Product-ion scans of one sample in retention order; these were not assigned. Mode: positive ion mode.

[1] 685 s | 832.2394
major (> 40 %): 299.0630, 355.0692 | moderate (10–40 %): 221.0840, 225.0431, 239.0954, 281.0526, 285.0109, 300.0601, 341.0193, 356.0694, 357.0724, 359.0255, 415.0378, 489.0509

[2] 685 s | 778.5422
major (> 40 %): 184.0763, 370.1623, 438.2291, 439.2321, 506.2951, 574.3586, 607.3922, 642.4222, 718.6255, 719.6243, 778.5433 | moderate (10–40 %): 382.1688, 451.2358, 776.5924

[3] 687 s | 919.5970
major (> 40 %): 641.2915, 919.5933 | moderate (10–40 %): 311.2935, 569.2134, 578.2823, 597.4839, 642.2917, 790.0017, 915.2195, 916.5690, 916.6006, 916.6833, 917.5662, 917.7038

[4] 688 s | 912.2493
major (> 40 %): 239.0919, 299.0596, 300.0633, 355.0688, 356.0715, 357.0669, 359.0290, 361.0264, 429.0869, 430.0847, 431.0881 | moderate (10–40 %): 240.0940, 301.0610, 432.0946

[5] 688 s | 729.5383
major (> 40 %): 195.0050, 433.3072, 434.3099, 727.4791, 729.5472 | moderate (10–40 %): 324.1417, 381.3052, 423.3690, 537.4979, 559.4619, 685.4248, 686.4294, 711.5108, 727.5422

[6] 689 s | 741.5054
major (> 40 %): 741.5024 | moderate (10–40 %): 194.9991, 600.5173, 739.5828 | minor (≤ 10 %): 206.1565, 326.2606, 341.2954, 347.2166, 397.3841, 428.3374, 599.4907, 662.9933, 684.5571, 739.6605

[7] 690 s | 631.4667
major (> 40 %): 235.0903, 631.4694 | moderate (10–40 %): 217.9405, 236.1059, 237.0984, 281.0482, 283.2831, 299.0684, 300.0735, 356.0688, 400.3598, 614.5210, 629.3233, 629.5677

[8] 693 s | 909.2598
major (> 40 %): 239.0945, 299.0610, 355.0695, 356.0699, 359.0266, 429.0878 | moderate (10–40 %): 225.0440, 281.0521, 300.0635, 341.0177, 357.0679, 360.0273, 430.0861, 431.0888

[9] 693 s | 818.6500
major (> 40 %): 818.6473 | moderate (10–40 %): 244.1321, 425.3431, 504.3973, 689.5233, 706.5116, 707.5204, 815.6472 | minor (≤ 10 %): 205.0864, 327.2210, 351.1576, 400.3733, 476.3374, 781.7365

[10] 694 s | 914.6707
major (> 40 %): 914.6699 | moderate (10–40 %): 239.0881, 356.0657, 358.0753, 431.0879, 432.0890, 433.0958, 633.2319, 641.2929, 911.5804, 911.7154, 911.7690, 912.2131, 912.6686

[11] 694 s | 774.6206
major (> 40 %): 706.6266, 707.6334 | moderate (10–40 %): 223.0661, 303.1589, 430.1017, 545.5088, 693.9929, 708.6421, 759.4675, 774.6186 | minor (≤ 10 %): 492.2748, 503.2141, 714.5679, 718.5801

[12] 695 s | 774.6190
major (> 40 %): 706.6307, 707.6293 | moderate (10–40 %): 718.6002 | minor (≤ 10 %): 244.0527, 256.0947, 299.0823, 339.2602, 374.2083, 439.2054, 447.3012, 506.2842, 574.3535, 708.6345, 727.5421

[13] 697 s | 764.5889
major (> 40 %): 706.6297 | moderate (10–40 %): 707.6332, 762.5905 | minor (≤ 10 %): 184.0695, 202.1711, 494.3430, 604.4537, 605.4542, 606.4688, 607.4805, 621.4930, 650.4554, 708.6476, 761.5809

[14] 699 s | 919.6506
major (> 40 %): 919.6490 | moderate (10–40 %): 326.0824, 348.2070, 355.0664, 755.8151, 789.9900, 859.6057, 860.6282, 864.6658, 866.6671, 915.6635, 916.6738, 917.6182, 917.7350

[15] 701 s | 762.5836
major (> 40 %): 650.4642, 706.6329, 762.5926 | moderate (10–40 %): 308.1773, 365.2364, 477.3248, 494.3415, 606.4731, 706.7468, 707.6301, 708.6354, 758.7614, 760.4193, 760.6428

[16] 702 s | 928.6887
major (> 40 %): 928.6956 | moderate (10–40 %): 646.2240, 647.2672, 800.5502, 866.6824, 867.6666, 868.6624, 924.7314, 926.6865 | minor (≤ 10 %): 235.0691, 243.9418, 291.2798, 370.1710, 799.5378

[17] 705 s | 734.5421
major (> 40 %): 676.5873, 677.5900 | moderate (10–40 %): 195.0026, 537.4871, 678.5906 | minor (≤ 10 %): 251.1308, 326.1803, 463.3200, 616.5059, 640.4078, 659.6583, 715.5623, 730.6117, 732.6015

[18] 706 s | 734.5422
major (> 40 %): 676.5838, 677.5875 | moderate (10–40 %): 678.5999 | minor (≤ 10 %): 195.0019, 201.1602, 245.2355, 277.0332, 477.2066, 537.4781, 618.4025, 664.5757, 681.3379, 719.5066, 732.6133

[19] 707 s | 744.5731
major (> 40 %): 676.5861, 677.5914 | moderate (10–40 %): 678.6008 | minor (≤ 10 %): 195.0081, 551.4968, 686.6287, 698.5600, 698.5940

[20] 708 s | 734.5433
major (> 40 %): 676.5855 | moderate (10–40 %): 677.5900, 678.5797 | minor (≤ 10 %): 537.4879, 731.5610

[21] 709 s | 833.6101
major (> 40 %): 833.6111 | moderate (10–40 %): 267.0953, 721.4850, 831.6181 | minor (≤ 10 %): 194.0827, 224.0220, 240.0931, 260.0355, 334.1283, 590.3879, 607.3942, 712.9589, 797.6048, 831.4407

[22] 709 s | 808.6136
major (> 40 %): 676.5941, 750.6620 | moderate (10–40 %): 232.2232, 255.9958, 604.5191, 624.5404, 626.5208, 678.6033, 694.5715, 751.6564, 751.7186, 752.6634, 804.9861, 806.8375

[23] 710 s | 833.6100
major (> 40 %): 833.6060 | moderate (10–40 %): 239.0964, 285.0919, 773.5852, 831.6003 | minor (≤ 10 %): 222.0825, 267.0851, 522.0862, 581.3587, 637.4644, 706.4565, 707.5179, 776.6770, 830.6362

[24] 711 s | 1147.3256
major (> 40 %): 295.1030, 355.0670, 356.0737, 371.1009, 372.0949, 373.0775, 429.0921, 430.0831 | moderate (10–40 %): 281.0525, 285.0086, 297.1018, 333.1201, 445.1171, 446.1176

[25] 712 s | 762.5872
major (> 40 %): 762.5908 | moderate (10–40 %): 650.4569 | minor (≤ 10 %): 319.2774, 539.3344, 604.4550, 653.4536, 691.5838, 706.6340, 732.5753, 759.4476, 759.7136, 760.4765, 760.5914, 760.6802

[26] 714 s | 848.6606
major (> 40 %): 848.6609 | moderate (10–40 %): 720.6125, 808.0004, 845.6186, 846.6208 | minor (≤ 10 %): 225.0353, 250.0905, 355.0707, 357.1989, 411.2706, 661.5161, 705.4837, 831.6389, 845.9420

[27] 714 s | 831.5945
major (> 40 %): 831.5953 | moderate (10–40 %): 267.0926, 341.0175, 584.0308, 719.4670, 771.6100 | minor (≤ 10 %): 250.2517, 280.2595, 311.2879, 465.3580, 761.5687, 775.7320, 797.6967, 828.1481

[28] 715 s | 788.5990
major (> 40 %): 184.0751, 720.6043 | moderate (10–40 %): 195.0023, 377.3016, 412.3669, 414.3254, 420.2663, 699.0172, 721.6184, 722.6268, 731.6042, 785.6481, 786.0060, 788.6099

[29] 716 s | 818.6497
major (> 40 %): 818.6472 | moderate (10–40 %): 662.5416, 706.5173, 750.6489 | minor (≤ 10 %): 395.2546, 548.4050, 594.4407, 651.8368, 660.5218, 695.5940, 749.6312, 751.6785, 752.7124, 816.5706

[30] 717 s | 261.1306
major (> 40 %): 261.1293 | moderate (10–40 %): 179.1034, 184.0943 | minor (≤ 10 %): 176.1162, 183.0940, 188.1333, 189.1033, 215.8868, 238.8846, 248.1354, 259.1106

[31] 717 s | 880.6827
major (> 40 %): 880.6829 | moderate (10–40 %): 221.9735, 877.6431 | minor (≤ 10 %): 217.1060, 235.0942, 332.9821, 379.2346, 509.4663, 527.3704, 599.1113, 617.2559, 717.4406, 755.5524, 877.7396

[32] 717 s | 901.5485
major (> 40 %): 901.5438 | moderate (10–40 %): 425.3574, 545.5397, 559.2445, 591.2524, 592.2694, 619.2085, 625.2632, 852.5328, 868.5452, 883.5336, 884.5380, 885.5490, 899.6966

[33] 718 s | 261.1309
major (> 40 %): 261.1331 | moderate (10–40 %): 186.0504 | minor (≤ 10 %): 167.0707, 186.1016, 188.1105, 189.0885, 216.1428, 219.1355, 227.1417

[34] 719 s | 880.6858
major (> 40 %): 880.6865 | moderate (10–40 %): 877.7014, 878.7209 | minor (≤ 10 %): 191.1502, 203.0307, 261.2202, 289.0584, 291.1398, 522.3953, 575.4003, 748.5875, 826.5931, 830.8633, 862.6740

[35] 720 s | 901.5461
major (> 40 %): 901.5484 | moderate (10–40 %): 591.2593, 883.5389, 884.5436 | minor (≤ 10 %): 239.0922, 533.2587, 592.2672, 606.2897, 839.4749, 851.5165, 868.5444, 869.5665, 885.5443, 899.6794

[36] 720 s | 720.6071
major (> 40 %): 720.6109 | moderate (10–40 %): 461.2042, 717.4445, 718.4359 | minor (≤ 10 %): 207.2136, 320.2186, 339.1878, 362.3081, 435.3089, 479.2098, 546.4506, 612.9175, 623.4440, 718.5906

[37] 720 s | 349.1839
major (> 40 %): 349.1856 | moderate (10–40 %): 204.1271, 242.1029, 347.3527 | minor (≤ 10 %): 231.0537

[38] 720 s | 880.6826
major (> 40 %): 880.6784 | moderate (10–40 %): 217.1063, 364.3991, 525.2938, 811.6455, 816.4726, 877.6880, 877.7361, 878.6991 | minor (≤ 10 %): 381.1433, 403.3193, 551.0510, 755.6272, 820.7667

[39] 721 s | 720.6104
major (> 40 %): 720.6054 | moderate (10–40 %): 717.4448, 718.4387, 718.4788, 718.6225 | minor (≤ 10 %): 195.0083, 232.8991, 435.3161, 461.2073, 462.2000, 512.9710, 599.4993, 603.5311, 607.3846

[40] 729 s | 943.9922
major (> 40 %): 664.6224, 682.6370, 683.6382, 943.9969 | moderate (10–40 %): 194.9992, 226.9481, 242.0888, 282.2777, 283.0244, 642.9610, 684.6303, 868.6694, 879.5084, 895.4023

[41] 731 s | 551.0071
major (> 40 %): 207.2130, 307.1537, 367.4432, 394.4618, 414.4742, 431.5132, 432.0121, 456.9617, 479.4687, 480.9854, 509.9844, 526.9325, 549.3518, 549.4957

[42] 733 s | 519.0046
major (> 40 %): 280.9857, 344.8784, 356.7312, 367.8375, 377.2670, 395.4797, 424.4754, 426.9655, 427.2128, 442.4820, 451.4946, 453.9526, 480.4791, 489.4796

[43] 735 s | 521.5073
major (> 40 %): 386.9777, 395.4812, 424.4740, 424.9816, 442.4881, 453.9436, 480.4928 | moderate (10–40 %): 240.0957, 294.0931, 368.9720, 417.2400, 473.2758, 497.5085, 498.4902

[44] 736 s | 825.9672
major (> 40 %): 825.9638 | moderate (10–40 %): 336.8955, 351.9048, 552.7496, 556.6208, 575.5001, 576.9745, 629.2387, 677.5880, 721.6281, 756.6761, 782.8749, 783.9141, 822.0312

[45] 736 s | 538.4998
major (> 40 %): 257.2532, 282.8968, 336.8398, 385.4526, 413.7856, 414.4630, 421.8355, 424.4703, 441.0099, 451.9917, 453.9473, 475.6915, 480.4875, 498.4942

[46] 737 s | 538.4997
major (> 40 %): 239.2453, 263.0580, 274.9578, 342.8308, 395.4769, 425.2199, 426.3402, 436.4629, 440.7588, 452.2366, 466.2993, 468.3037, 480.4810, 498.4960

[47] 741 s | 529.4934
major (> 40 %): 386.4779, 395.4872, 451.4924, 480.4708, 489.4820 | moderate (10–40 %): 178.8850, 368.9680, 388.3999, 419.7893, 428.7299, 442.4856, 443.4930, 466.7059, 507.4554

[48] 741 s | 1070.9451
major (> 40 %): 922.0117, 1011.9138, 1029.9198, 1047.9365 | moderate (10–40 %): 429.3116, 495.1587, 812.5527, 922.3964, 1013.8996, 1014.9048, 1030.9567, 1031.9059, 1048.9027, 1049.9269

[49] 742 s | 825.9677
major (> 40 %): 825.9651 | moderate (10–40 %): 823.0112 | minor (≤ 10 %): 358.9403, 373.2194, 455.7715, 471.8134, 530.7883, 569.1498, 599.0015, 604.5607, 638.6820, 714.4712, 727.2432, 822.0186

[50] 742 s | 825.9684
major (> 40 %): 825.9642 | moderate (10–40 %): 357.8504, 616.6640, 822.0096 | minor (≤ 10 %): 293.0120, 376.8535, 564.9688, 567.9902, 577.9901, 640.2869, 699.0381, 814.4672, 822.1115, 823.0502

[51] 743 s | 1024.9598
major (> 40 %): 922.0017, 1001.9439, 1003.9446 | moderate (10–40 %): 561.5093, 745.1743, 798.1904, 846.6378, 978.9490, 983.9072, 983.9480, 995.9575, 1002.9426, 1005.9573, 1011.9243

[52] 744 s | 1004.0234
major (> 40 %): 943.9881 | moderate (10–40 %): 922.0098, 944.9993 | minor (≤ 10 %): 254.9543, 425.7768, 450.8074, 480.3021, 632.4726, 789.9855, 831.7549, 879.6814, 922.0829, 923.0274, 962.9260

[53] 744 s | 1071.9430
major (> 40 %): 922.0107, 1011.9090, 1013.9139, 1029.9135, 1031.9117, 1047.9260 | moderate (10–40 %): 421.4341, 905.0132, 1012.9069, 1030.9291, 1048.9324, 1049.9288, 1068.9880, 1069.9882

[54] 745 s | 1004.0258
major (> 40 %): 943.9924 | moderate (10–40 %): 944.9980 | minor (≤ 10 %): 409.9879, 455.9016, 491.8067, 730.5481, 744.0137, 776.7900, 809.6819, 862.0991, 922.0054, 922.0420, 923.0301, 1001.0406

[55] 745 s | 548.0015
major (> 40 %): 204.9594, 250.9386, 288.0195, 310.9475, 321.9367, 375.9878, 423.4467, 424.9795, 451.4841, 453.9526, 473.9551, 523.8793, 527.0007, 529.0174

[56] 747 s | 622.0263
major (> 40 %): 622.0226 | moderate (10–40 %): 240.9370, 358.2452, 413.9749, 493.2551, 540.0011, 561.2224, 597.2419 | minor (≤ 10 %): 218.9563, 389.7024, 467.2074, 477.7097, 521.1006, 541.0241

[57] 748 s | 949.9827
major (> 40 %): 922.0099 | moderate (10–40 %): 451.4575, 452.8219, 480.4835, 781.4757, 784.3704, 817.6573, 832.0587, 833.4878, 922.1799, 923.0066, 940.9891, 946.0063, 949.9921

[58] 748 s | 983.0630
major (> 40 %): 922.0113, 923.0120 | moderate (10–40 %): 435.4107, 444.1008, 472.3580, 609.8877, 617.8989, 643.8010, 658.2042, 713.5630, 793.8035, 924.0090, 950.9924, 968.0306

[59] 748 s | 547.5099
major (> 40 %): 191.9551, 263.9445, 319.9778, 337.2027, 385.9923, 386.4776, 389.8379, 433.9785, 441.2360, 442.8399, 450.4805, 473.7235, 512.0090, 545.9492

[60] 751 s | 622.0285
major (> 40 %): 622.0325 | moderate (10–40 %): 382.7780, 432.3576, 452.7643, 476.0074, 484.8465, 509.7775, 540.0083, 558.0175 | minor (≤ 10 %): 377.9543, 419.3883, 462.8115, 535.0554, 559.0145

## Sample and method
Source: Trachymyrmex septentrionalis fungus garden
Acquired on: maXis
Study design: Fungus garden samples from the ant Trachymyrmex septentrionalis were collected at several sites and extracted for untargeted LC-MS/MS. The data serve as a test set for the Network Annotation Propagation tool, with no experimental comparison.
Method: C18 reversed phase, ESI, maXis Q-TOF
Extract: dichloromethane/methanol
Material: fungus garden
Title: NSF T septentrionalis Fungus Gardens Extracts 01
